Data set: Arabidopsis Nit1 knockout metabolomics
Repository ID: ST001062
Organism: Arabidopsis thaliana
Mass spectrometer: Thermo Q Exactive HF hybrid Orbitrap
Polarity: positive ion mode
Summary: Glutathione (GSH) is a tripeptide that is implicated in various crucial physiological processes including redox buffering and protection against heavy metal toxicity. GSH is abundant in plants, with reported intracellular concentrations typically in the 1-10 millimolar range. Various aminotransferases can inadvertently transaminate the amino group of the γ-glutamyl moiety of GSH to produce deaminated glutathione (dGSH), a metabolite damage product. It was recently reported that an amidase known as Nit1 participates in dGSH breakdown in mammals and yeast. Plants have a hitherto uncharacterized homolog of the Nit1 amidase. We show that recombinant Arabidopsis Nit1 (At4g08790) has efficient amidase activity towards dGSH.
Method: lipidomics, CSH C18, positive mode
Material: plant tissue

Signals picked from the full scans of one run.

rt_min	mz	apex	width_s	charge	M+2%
0.09	149.0234	2.6e6	7	-	-
0.17	149.0235	2.8e6	5	-	-
0.26	149.0235	2.5e6	2	-	-
0.37	196.0462	2.0e6	2	-	-
0.37	380.0800	9.4e5	2	-	-
0.38	399.1221	3.7e6	1	1	-
0.38	236.1677	2.5e6	2	1	-
0.38	198.0973	2.4e6	1	-	-
0.38	258.1102	2.2e6	1	-	-
0.38	194.0846	1.9e6	1	-	-
0.38	400.1461	1.8e6	2	-	-
0.38	287.0551	1.7e6	2	-	-
0.38	237.0693	1.4e6	1	-	-
0.38	228.1076	1.3e6	2	-	-
0.38	325.1135	1.1e6	1	-	-
0.38	238.0927	1.0e6	2	-	-
0.38	145.0496	9.5e5	2	-	-
0.38	259.1475	6.7e5	2	-	-
0.38	127.0390	6.2e5	1	-	-
0.38	349.0881	5.7e5	2	-	-
0.38	159.0765	5.6e5	2	-	-
0.38	194.1213	4.3e5	2	-	-
0.39	332.1342	2.9e6	1	-	-
0.39	633.1213	2.2e6	2	1	-
0.39	373.1283	2.1e6	1	-	-
0.39	337.0897	1.9e6	1	-	-
0.39	570.2187	1.8e6	2	-	-
0.39	282.1549	1.7e6	1	-	-
0.39	180.0867	1.6e6	2	-	-
0.39	535.1812	1.4e6	1	-	-
0.39	124.0394	9.8e5	2	-	-
0.39	162.0550	9.4e5	1	-	-
0.39	552.2084	9.2e5	2	-	-
0.39	508.1219	8.2e5	2	-	-
0.39	398.1671	8.0e5	2	-	-
0.39	538.2295	7.7e5	2	1	-
0.39	138.0550	7.2e5	2	-	-
0.39	387.1288	7.0e5	2	-	-
0.39	422.1660	6.8e5	1	-	-
0.39	236.1140	6.7e5	1	-	-
0.39	137.0598	6.1e5	1	-	-
0.39	175.0391	5.1e5	2	-	-
0.39	346.1498	5.1e5	2	-	-
0.39	352.1504	4.9e5	2	-	-
0.39	318.1549	4.8e5	1	-	-
0.39	162.0761	4.4e5	2	-	-
0.39	343.1182	4.1e5	1	-	-
0.39	340.0791	3.4e5	5	-	-
0.39	591.1479	3.8e6	2	-	-
0.39	330.1186	3.6e6	1	-	-
0.39	617.1269	3.5e6	2	-	-
0.39	829.2328	3.5e6	1	1	19
0.39	369.1186	3.3e6	2	1	-
0.39	219.0268	3.2e6	1	-	-
0.39	409.1109	2.9e6	2	1	9
0.39	249.0373	2.3e6	1	-	-
0.39	291.0842	1.8e6	1	-	-
0.39	808.3029	1.6e6	2	1	-
0.39	373.0798	1.5e6	1	-	-
0.39	302.1347	1.5e6	2	-	-
0.39	158.0813	1.4e6	2	-	-
0.39	610.2143	1.4e6	2	-	-
0.39	126.9990	1.3e6	2	-	-
0.39	146.0602	1.3e6	2	-	-
0.39	337.0722	1.1e6	2	-	-
0.39	307.0792	1.0e6	1	-	-
0.39	145.0096	9.7e5	2	-	-
0.39	187.0572	9.1e5	3	-	-
0.39	487.1928	8.7e5	2	-	-
0.39	540.2447	8.0e5	2	-	-
0.39	263.0166	6.9e5	1	-	-
0.39	136.0619	6.9e5	2	-	-
0.39	319.0792	6.4e5	1	-	-
0.39	559.1582	6.3e5	2	-	-
0.39	601.1531	5.6e5	2	-	-
0.39	193.1260	5.4e5	2	-	-
0.39	266.1502	5.3e5	1	-	-
0.39	363.0684	4.5e5	2	-	-
0.39	141.0660	4.4e5	1	-	-
0.39	593.1847	4.2e5	2	-	-
0.39	619.1290	4.2e5	2	-	-
0.39	573.1379	4.0e5	1	-	-
0.39	260.0532	3.7e5	2	-	-
0.39	393.0783	3.3e5	4	-	-
0.40	143.0817	3.8e6	2	1	-
0.40	240.8664	3.1e6	2	-	-
0.40	441.1372	1.7e6	1	-	-
0.40	121.0650	1.6e6	3	-	-
0.40	341.8180	1.6e6	2	-	-
0.40	146.0925	1.2e6	2	-	-
0.40	192.1420	9.2e5	2	-	-
0.40	364.0831	8.9e5	3	-	-
0.40	186.0362	7.8e5	2	-	-
0.40	138.0915	6.3e5	3	-	-
0.40	442.7697	6.2e5	2	-	-
0.40	150.1126	5.1e5	2	-	-
0.40	538.1325	4.6e5	2	-	-
0.41	236.9050	3.7e6	2	-	-
0.41	290.8475	3.5e6	1	-	-
0.41	170.0663	3.1e6	3	1	16
0.41	206.8861	2.7e6	1	-	-
0.41	223.8762	2.7e6	1	-	-
0.41	416.9988	2.1e6	2	-	-
0.41	254.1614	1.3e6	2	1	-
0.41	141.9130	1.2e6	2	-	-
0.41	145.1449	9.6e5	2	-	-
0.41	139.0503	9.1e5	2	-	-
0.41	150.0776	8.5e5	2	-	-
0.41	152.0360	8.4e5	3	-	-
0.41	307.1768	7.2e5	2	-	-
0.41	173.1399	7.0e5	2	-	-
0.41	132.1263	6.6e5	2	-	-
0.41	185.0325	6.0e5	2	-	-
0.41	351.1059	6.0e5	2	-	-
0.41	169.0460	3.8e5	3	-	-
0.41	265.0156	3.7e5	2	-	-
0.41	160.1081	3.4e5	2	-	-
0.41	526.0366	3.4e5	2	-	-
0.41	188.0770	3.2e5	2	-	-
0.41	252.8826	1.1e6	1	-	-
0.41	234.1255	9.7e5	3	-	-
0.41	156.0422	9.4e5	2	-	-
0.41	393.1350	8.1e5	3	-	-
0.41	201.0889	5.5e5	2	-	-
0.41	188.1759	5.4e5	2	-	-
0.41	291.1818	4.5e5	2	-	-
0.41	202.0299	4.4e5	2	-	-
0.41	250.9359	4.1e5	2	-	-
0.41	241.1548	3.9e5	2	-	-
0.42	166.0864	2.3e6	3	1	-
0.42	125.9863	2.0e6	2	-	-
0.42	189.0525	1.4e6	2	-	-
0.42	233.0790	9.8e5	2	-	-
0.42	220.1182	9.3e5	3	-	-
0.42	121.0398	7.8e5	2	-	-
0.42	335.1105	6.5e5	3	-	-
0.42	148.1141	5.8e5	2	-	-
0.42	132.1020	5.6e5	4	-	-
0.42	147.0475	4.5e5	2	-	-
0.42	179.1180	4.2e5	2	-	-
0.42	164.0741	3.5e5	3	-	-
0.43	167.0129	2.4e6	3	-	-
0.43	229.0376	1.6e6	2	-	-
0.43	245.0059	1.0e6	2	-	-
0.43	195.1229	9.3e5	3	-	-
0.43	263.0166	7.2e5	2	-	-
0.43	305.0999	6.6e5	3	-	-
0.43	275.0430	6.4e5	3	-	-
0.43	184.0032	6.0e5	2	-	-
0.43	170.0813	5.7e5	3	-	-
0.43	142.9766	5.7e5	2	-	-
0.43	129.0369	5.6e5	2	-	-
0.43	145.0173	4.2e5	3	-	-
0.43	277.0324	1.8e6	2	-	-
0.43	160.0791	1.1e6	3	-	-
0.43	186.0440	5.5e5	3	-	-
0.43	242.1151	5.4e5	2	-	-
0.43	143.9970	4.0e5	3	-	-
0.43	323.0532	3.6e5	3	-	-
0.44	323.0895	1.5e6	3	-	-
0.44	200.0739	1.2e6	3	-	-
0.44	389.1575	9.7e5	4	1	-
0.44	316.2121	9.0e5	3	-	-
0.44	439.1368	6.7e5	3	-	-
0.44	150.0551	5.8e5	2	-	-
0.44	168.0657	5.7e5	2	-	-
0.44	432.1871	4.7e5	2	-	-
0.44	437.1212	4.2e5	2	-	-
0.44	317.1001	3.4e5	3	-	-
0.44	234.0199	3.1e5	2	-	-
0.45	207.1382	3.6e6	2	1	-
0.45	409.1628	3.0e6	3	1	-
0.45	231.0996	2.1e6	2	-	-
0.45	210.0893	2.1e6	3	1	-
0.45	319.1154	1.9e6	3	1	-
0.45	344.0534	1.8e6	3	1	-
0.45	829.2327	1.6e6	2	1	-
0.45	259.0481	1.5e6	3	-	-
0.45	404.2281	1.5e6	3	1	-
0.45	517.2034	1.4e6	3	1	-
0.45	373.1161	1.2e6	2	-	-
0.45	239.0917	1.2e6	2	-	-
0.45	371.1468	1.1e6	2	1	-
0.45	561.3057	1.0e6	2	-	-
0.45	387.2017	9.9e5	2	-	-
0.45	225.1486	9.7e5	2	-	-
0.45	209.1538	8.5e5	2	-	-
0.45	406.2077	7.1e5	2	-	-
0.45	538.1328	7.0e5	2	-	-
0.45	387.1419	6.5e5	3	-	-
0.45	226.0843	6.4e5	2	-	-
0.45	371.2068	6.3e5	2	-	-
0.45	191.0817	5.9e5	3	-	-
0.45	575.2836	5.5e5	2	-	-
0.45	321.1448	5.3e5	3	-	-
0.45	133.1013	5.3e5	2	-	-
0.45	189.1276	5.0e5	2	-	-
0.45	180.1020	4.8e5	2	-	-
0.45	427.1731	4.6e5	3	-	-
0.45	205.0974	4.6e5	6	-	-
0.45	192.0656	4.5e5	2	-	-
0.45	257.1022	4.5e5	2	-	-
0.45	213.0908	4.5e5	2	-	-
0.45	423.1417	4.4e5	3	-	-
0.45	363.1419	4.4e5	2	-	-
0.45	298.0972	4.2e5	2	-	-
0.45	568.3255	3.9e5	2	-	-
0.45	427.1369	3.8e5	2	-	-
0.45	345.1316	3.7e5	3	-	-
0.45	577.1825	3.7e5	2	-	-
0.45	333.1315	3.6e5	2	-	-
0.45	401.1218	3.6e5	2	-	-
0.45	298.1864	3.5e5	2	-	-
0.45	341.0875	3.5e5	4	-	-
0.45	144.1748	3.4e5	3	-	-
0.45	385.1269	3.2e5	2	-	-
0.45	241.0839	3.2e5	2	-	-
0.45	335.1604	3.4e6	2	1	-
0.45	559.2887	3.1e6	2	1	-
0.45	464.2131	2.3e6	2	1	-
0.45	221.0923	2.0e6	2	-	-
0.45	133.0761	2.0e6	2	-	-
0.45	188.1106	1.9e6	2	-	-
0.45	155.1068	1.6e6	2	-	-
0.45	210.1703	1.5e6	2	-	-
0.45	409.1836	1.3e6	2	-	-
0.45	170.1177	1.3e6	2	-	-
0.45	302.1600	1.1e6	2	-	-
0.45	610.2136	1.0e6	2	1	-
0.45	504.2807	1.0e6	2	-	-
0.45	191.1432	9.8e5	2	-	-
0.45	432.2595	9.4e5	2	-	-
0.45	182.0814	9.4e5	2	-	-
0.45	285.1101	8.7e5	2	-	-
0.45	808.3036	8.0e5	2	-	-
0.45	217.1912	7.9e5	2	-	-
0.45	365.1710	7.2e5	2	1	-
0.45	188.1282	7.1e5	2	-	-
0.45	404.1917	6.8e5	2	-	-
0.45	542.2367	6.8e5	2	-	-
0.45	503.3219	6.6e5	2	-	-
0.45	137.0963	6.3e5	2	-	-
0.45	164.0707	6.3e5	2	-	-
0.45	209.1174	5.8e5	2	-	-
0.45	557.2733	5.5e5	2	-	-
0.45	416.2642	5.4e5	2	-	-
0.45	323.2583	5.2e5	2	-	-
0.45	351.1555	5.0e5	2	-	-
0.45	323.1240	4.9e5	2	-	-
0.45	638.2451	4.7e5	2	-	-
0.45	350.2178	4.4e5	2	-	-
0.45	237.1113	4.3e5	3	-	-
0.45	231.1226	4.3e5	3	-	-
0.45	380.1920	4.3e5	2	-	-
0.45	813.2584	4.2e5	2	-	-
0.45	566.3095	4.1e5	2	-	-
0.45	223.1332	3.9e5	7	-	-
0.45	147.0555	3.8e5	2	-	-
0.45	169.1337	3.7e5	2	-	-
0.45	149.0963	3.6e5	2	-	-
0.45	142.1228	3.4e5	2	-	-
0.45	418.2077	3.4e5	2	-	-
0.45	303.1342	3.3e5	2	-	-
0.45	158.1177	3.3e5	2	-	-
0.45	398.1671	3.3e5	2	-	-
0.45	415.2458	3.2e5	2	-	-
0.46	164.0199	1.9e6	2	-	-
0.46	374.0641	1.5e6	2	1	-
0.46	235.1807	1.1e6	2	-	-
0.46	336.1079	9.3e5	2	-	-
0.46	229.1437	8.7e5	2	-	-
0.46	543.3147	8.6e5	2	-	-
0.46	238.2015	8.1e5	2	-	-
0.46	215.1259	5.3e5	2	-	-
0.46	183.1017	5.1e5	3	-	-
0.46	167.1069	5.1e5	4	-	-
0.46	272.1496	4.7e5	3	-	-
0.46	240.0819	4.4e5	2	-	-
0.46	298.1652	3.5e5	5	-	-
0.46	342.2277	3.1e5	2	-	-
0.47	258.1339	2.8e6	2	-	-
0.47	223.0935	2.3e6	2	-	-
0.47	279.0633	1.5e6	2	-	-
0.47	286.1652	1.4e6	3	-	-
0.47	182.1905	1.3e6	2	-	-
0.47	215.9916	9.9e5	2	-	-
0.47	179.0349	8.6e5	2	-	-
0.47	198.1490	5.7e5	3	-	-
0.47	216.1597	5.2e5	3	-	-
0.47	381.1662	4.7e5	2	-	-
0.47	242.1390	4.1e5	3	-	-
0.47	253.1436	3.5e5	5	-	-
0.47	281.1387	3.4e5	3	-	-
0.47	241.1435	3.2e5	4	-	-
0.47	289.2311	3.2e5	2	-	-
0.48	203.1215	3.8e6	2	-	-
0.48	131.1293	3.7e6	3	-	-
0.48	159.0653	1.5e6	2	-	-
0.48	277.0839	1.4e6	2	-	-
0.48	242.1753	1.3e6	2	1	-
0.48	251.1856	1.1e6	2	-	-
0.48	257.0424	8.0e5	2	-	-
0.48	149.1175	7.3e5	1	-	-
0.48	300.1810	4.1e5	4	-	-
0.48	299.1259	4.0e5	2	-	-
0.48	243.1593	3.2e5	3	-	-
0.48	239.1281	3.4e6	2	1	-
0.48	256.1545	1.8e6	2	-	-
0.48	284.1859	1.6e6	2	-	-
0.48	217.1072	1.6e6	2	-	-
0.48	152.0708	1.2e6	2	-	-
0.48	180.0657	1.0e6	2	-	-
0.48	179.1068	6.7e5	3	-	-
0.48	352.1606	6.6e5	2	-	-
0.48	443.1683	6.1e5	2	-	-
0.48	270.1704	4.4e5	4	-	-
0.48	238.1209	3.6e5	2	-	-
0.48	326.1963	3.3e5	4	-	-
0.48	268.1548	3.2e5	3	-	-
0.49	200.1647	2.2e6	2	1	-
0.49	209.2015	1.9e6	2	-	-
0.49	216.1958	1.4e6	2	-	-
0.49	144.9823	6.9e5	8	-	-
0.49	168.1021	4.9e5	2	-	-
0.49	212.1650	4.9e5	3	-	-
0.50	181.1224	9.9e5	4	1	-
0.50	151.0354	5.3e5	7	-	-
0.50	308.1344	4.1e5	2	-	-
0.50	183.0783	4.1e5	1	-	-
0.50	221.1536	3.7e5	3	-	-
0.50	327.1207	3.4e5	3	-	-
0.50	306.1914	3.3e5	3	-	-
0.50	267.1594	3.2e5	4	-	-
0.50	163.1330	1.9e6	38	1	-
0.50	207.1593	1.6e6	2	-	-
0.50	289.2488	1.2e6	2	-	-
0.50	206.0671	7.2e5	2	-	-
0.50	255.9444	5.8e5	12	-	-
0.50	214.1798	5.5e5	3	1	-
0.50	273.1852	4.4e5	2	-	-
0.50	291.1956	4.2e5	2	-	-
0.50	224.1858	4.2e5	2	-	-
0.50	265.1437	3.7e5	5	-	-
0.50	313.1415	3.2e5	2	-	-
0.51	227.1279	1.1e6	2	1	-
0.51	246.1703	8.1e5	2	-	-
0.51	195.1019	7.4e5	2	-	-
0.51	154.1228	7.0e5	2	-	-
0.51	430.2442	6.8e5	2	-	-
0.51	310.2015	3.6e5	5	-	-
0.51	211.1333	3.6e5	3	-	-
0.51	298.1782	3.2e5	1	-	-
0.52	131.1293	1.9e6	5	-	-
0.52	237.1486	4.9e5	3	-	-
0.52	172.1121	3.8e5	2	-	-
0.52	230.2118	3.7e5	1	-	-
0.52	243.2069	3.1e5	2	-	-
0.53	214.9174	5.1e5	14	-	-
0.53	214.0742	3.7e5	13	-	-
0.54	220.0827	3.8e6	2	-	-
0.54	222.0782	3.7e5	2	-	-
0.54	336.2017	3.7e5	2	-	-
0.54	266.1520	3.9e6	3	1	6
0.54	665.4056	3.7e6	3	1	11
0.54	256.1699	9.4e5	2	-	-
0.54	380.2648	3.8e5	2	-	-
0.56	193.1589	1.1e6	3	1	-
0.56	211.1696	1.0e6	3	1	-
0.56	125.9864	9.3e5	2	1	-
0.56	257.1682	6.7e5	2	-	-
0.56	175.1483	5.8e5	3	-	-
0.56	292.2637	5.2e5	2	-	-
0.56	190.1264	4.8e5	2	-	-
0.56	272.2336	3.3e5	3	-	-
0.57	187.1265	2.9e6	2	1	-
0.57	221.1175	6.2e5	2	-	-
0.57	233.1749	4.3e5	2	-	-
0.57	407.2586	4.1e5	2	-	-
0.57	292.1757	3.6e5	3	-	-
0.57	201.0483	1.6e6	2	-	-
0.58	481.2777	5.9e5	2	-	-
0.58	321.2034	5.1e5	2	-	-
0.58	272.0543	4.2e5	2	-	-
0.58	299.2009	4.0e5	7	2	-
0.58	441.2853	3.9e5	1	-	-
0.58	337.1989	3.8e5	1	-	-
0.58	256.0801	3.2e5	2	-	-
0.59	291.1958	2.3e6	2	1	-
0.59	279.0938	9.3e5	2	-	-
0.59	307.2060	5.7e5	2	-	-
0.59	272.2224	4.8e5	2	-	-
0.59	336.2535	4.6e5	2	-	-
0.60	181.1225	1.7e6	2	1	-
0.60	199.1330	3.3e5	2	-	-
0.61	131.1293	8.4e5	5	-	-
0.61	255.1593	5.4e5	2	-	-
0.61	272.1859	4.5e5	2	-	-
0.61	228.2326	3.6e5	2	-	-
0.61	221.0748	3.4e5	2	-	-
0.61	192.1386	4.3e5	7	1	-
